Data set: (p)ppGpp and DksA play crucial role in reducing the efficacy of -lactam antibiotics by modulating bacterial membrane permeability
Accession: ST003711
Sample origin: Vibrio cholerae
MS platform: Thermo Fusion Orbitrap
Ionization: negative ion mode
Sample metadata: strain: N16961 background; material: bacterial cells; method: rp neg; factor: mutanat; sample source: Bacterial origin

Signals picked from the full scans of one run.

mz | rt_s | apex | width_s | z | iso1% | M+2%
589.842 | 481 | 5.6e3 | 32 | - | - | -
178.994 | 481 | 4.7e3 | 12 | - | - | -
435.906 | 481 | 4.0e3 | 16 | - | - | -
395.909 | 483 | 2.4e4 | 169 | - | - | -
232.915 | 483 | 1.6e4 | 146 | - | - | -
418.916 | 483 | 1.4e4 | 138 | - | - | -
269.006 | 483 | 9.7e3 | 76 | - | - | -
344.912 | 483 | 8.3e3 | 128 | - | - | -
548.874 | 483 | 5.7e3 | 89 | - | - | -
500.853 | 483 | 5.7e3 | 21 | - | - | -
349.912 | 483 | 5.7e3 | 21 | - | - | -
149.003 | 483 | 4.5e3 | 14 | - | - | -
286.996 | 485 | 2.0e4 | 69 | - | - | -
216.993 | 485 | 1.7e4 | 14 | - | - | -
236.979 | 485 | 1.6e4 | 14 | - | - | -
152.997 | 485 | 1.5e4 | 23 | - | - | -
178.949 | 485 | 9.0e3 | 232 | - | - | -
90.996 | 485 | 8.6e3 | 16 | - | - | -
242.990 | 485 | 8.4e3 | 46 | - | - | -
343.894 | 485 | 6.8e3 | 236 | - | - | -
176.960 | 485 | 4.7e3 | 20 | - | - | -
223.020 | 487 | 2.1e4 | 53 | - | - | -
317.007 | 487 | 1.3e4 | 69 | - | - | -
548.200 | 487 | 1.2e4 | 7 | - | - | -
185.082 | 487 | 1.1e4 | 105 | - | - | -
146.983 | 487 | 8.1e3 | 55 | - | - | -
159.103 | 487 | 7.0e3 | 138 | - | - | -
476.875 | 487 | 6.7e3 | 57 | - | - | -
275.016 | 487 | 5.3e3 | 18 | - | - | -
536.885 | 487 | 5.0e3 | 80 | - | - | -
600.390 | 488 | 3.6e4 | 5 | - | - | -
183.005 | 488 | 2.5e4 | 12 | - | - | -
292.006 | 488 | 1.3e4 | 60 | - | - | -
289.012 | 488 | 1.1e4 | 55 | - | - | -
507.186 | 488 | 1.0e4 | 7 | - | - | -
212.998 | 488 | 4.8e3 | 20 | - | - | -
211.000 | 490 | 2.4e4 | 74 | - | - | -
294.982 | 490 | 1.9e4 | 9 | - | - | -
221.004 | 490 | 1.2e4 | 60 | - | - | -
385.880 | 490 | 9.4e3 | 96 | - | - | -
304.914 | 490 | 8.8e3 | 110 | - | - | -
213.016 | 490 | 8.6e3 | 67 | - | - | -
118.992 | 490 | 5.5e3 | 73 | - | - | -
377.007 | 490 | 5.0e3 | 20 | - | - | -
260.981 | 490 | 4.5e3 | 16 | - | - | -
297.134 | 492 | 1.6e4 | 9 | - | - | -
157.087 | 492 | 8.9e3 | 110 | - | - | -
331.023 | 492 | 7.7e3 | 55 | - | - | -
276.924 | 492 | 7.2e3 | 172 | - | - | -
228.964 | 492 | 7.0e3 | 96 | - | - | -
367.907 | 492 | 6.4e3 | 74 | - | - | -
512.879 | 492 | 5.7e3 | 18 | - | - | -
317.114 | 494 | 2.5e4 | 14 | - | - | -
238.072 | 494 | 2.0e4 | 11 | - | - | -
287.033 | 494 | 1.5e4 | 69 | - | - | -
325.907 | 494 | 1.2e4 | 85 | - | - | -
254.990 | 494 | 1.0e4 | 99 | - | - | -
91.014 | 494 | 9.9e3 | 25 | - | - | -
185.002 | 494 | 9.8e3 | 12 | - | - | -
173.003 | 494 | 9.7e3 | 48 | - | - | -
193.051 | 494 | 9.4e3 | 12 | - | - | -
239.011 | 494 | 8.7e3 | 46 | - | - | -
193.009 | 494 | 8.5e3 | 58 | - | - | -
248.979 | 494 | 6.3e3 | 12 | - | - | -
381.868 | 494 | 5.6e3 | 76 | - | - | -
290.971 | 494 | 5.6e3 | 41 | - | - | -
99.045 | 494 | 5.0e3 | 20 | - | - | -
598.854 | 494 | 4.4e3 | 14 | - | - | -
207.005 | 496 | 1.6e4 | 57 | - | - | -
291.986 | 496 | 1.0e4 | 21 | - | - | -
257.006 | 496 | 9.1e3 | 73 | - | - | -
237.036 | 496 | 8.9e3 | 39 | - | - | -
284.925 | 496 | 6.8e3 | 85 | - | - | -
453.867 | 496 | 6.8e3 | 62 | - | - | -
329.007 | 496 | 6.5e3 | 37 | - | - | -
236.999 | 496 | 5.3e3 | 32 | - | - | -
673.875 | 496 | 5.1e3 | 16 | - | - | -
134.894 | 496 | 4.5e3 | 16 | - | - | -
90.993 | 497 | 1.8e4 | 110 | - | - | -
175.959 | 497 | 1.3e4 | 225 | - | - | -
248.999 | 497 | 9.4e3 | 39 | - | - | -
302.991 | 497 | 8.7e3 | 71 | - | - | -
305.007 | 497 | 6.5e3 | 14 | - | - | -
320.982 | 497 | 6.2e3 | 18 | - | - | -
656.886 | 497 | 6.0e3 | 12 | - | - | -
271.001 | 499 | 2.5e4 | 82 | - | - | -
230.989 | 499 | 1.0e4 | 25 | - | - | -
372.994 | 499 | 4.9e3 | 46 | - | - | -
447.130 | 499 | 4.8e3 | 11 | - | - | -
309.997 | 501 | 2.9e4 | 20 | - | - | -
293.007 | 501 | 2.8e4 | 25 | - | - | -
170.987 | 501 | 1.5e4 | 43 | - | - | -
447.919 | 501 | 7.9e3 | 44 | - | - | -
343.894 | 501 | 7.1e3 | 14 | - | - | -
283.021 | 501 | 6.5e3 | 30 | - | - | -
576.864 | 501 | 6.4e3 | 85 | - | - | -
208.984 | 503 | 2.3e4 | 25 | - | - | -
204.989 | 503 | 2.2e4 | 41 | - | - | -
205.009 | 503 | 1.4e4 | 64 | - | - | -
261.017 | 503 | 1.2e4 | 34 | - | - | -
